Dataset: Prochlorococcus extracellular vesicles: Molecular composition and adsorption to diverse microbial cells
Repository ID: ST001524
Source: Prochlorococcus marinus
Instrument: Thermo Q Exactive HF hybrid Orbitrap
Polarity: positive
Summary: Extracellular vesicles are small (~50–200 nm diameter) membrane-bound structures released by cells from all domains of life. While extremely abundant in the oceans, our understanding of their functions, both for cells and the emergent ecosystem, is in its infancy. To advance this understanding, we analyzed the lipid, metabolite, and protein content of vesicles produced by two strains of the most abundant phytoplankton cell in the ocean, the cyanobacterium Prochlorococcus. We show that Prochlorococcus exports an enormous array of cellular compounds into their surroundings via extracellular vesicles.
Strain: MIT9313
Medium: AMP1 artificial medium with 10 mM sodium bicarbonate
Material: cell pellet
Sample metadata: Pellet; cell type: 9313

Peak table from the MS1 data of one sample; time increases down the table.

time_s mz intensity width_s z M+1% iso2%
1418 153.114 1.1e5 9 - - -
1418 416.871 9.6e4 15 - - -
1418 286.924 9.0e4 29 - - -
1418 285.928 7.5e4 32 - - -
1418 216.085 6.9e4 30 - - -
1419 144.077 3.2e5 117 - - -
1419 96.056 2.4e5 114 - - -
1419 94.066 2.1e5 115 - - -
1419 150.103 1.5e5 107 - - -
1419 112.062 9.5e4 36 - - -
1420 215.093 1.6e5 52 - - -
1420 143.082 1.4e5 105 - - -
1421 134.071 1.8e5 115 - - -
1421 220.953 7.7e4 59 - - -
1422 176.093 5.2e5 107 - - -
1422 112.051 3.5e5 115 - - -
1422 152.082 3.4e5 118 - - -
1422 284.927 3.0e5 37 - - -
1422 218.955 2.5e5 56 - - -
1422 115.051 1.4e5 104 - - -
1422 141.077 1.3e5 107 - - -
1422 368.897 1.2e5 43 - - -
1422 193.065 6.6e4 7 - - -
1423 123.055 2.1e5 109 - - -
1426 100.076 2.7e5 124 - - -
1427 118.065 3.3e5 73 - - -
1428 96.045 1.9e5 117 - - -
1428 120.056 1.0e5 98 - - -
1429 171.113 5.0e5 107 - - -
1429 123.067 4.1e5 101 - - -
1429 102.067 4.1e5 120 - - -
1429 114.067 3.6e5 117 - - -
1429 128.082 3.6e5 114 - - -
1429 117.066 3.2e5 116 - - -
1429 116.082 2.3e5 115 - - -
1429 115.087 2.2e5 111 - - -
1429 179.093 2.0e5 117 - - -
1429 89.072 1.9e5 118 - - -
1429 139.098 1.5e5 109 - - -
1429 158.092 1.1e5 99 - - -
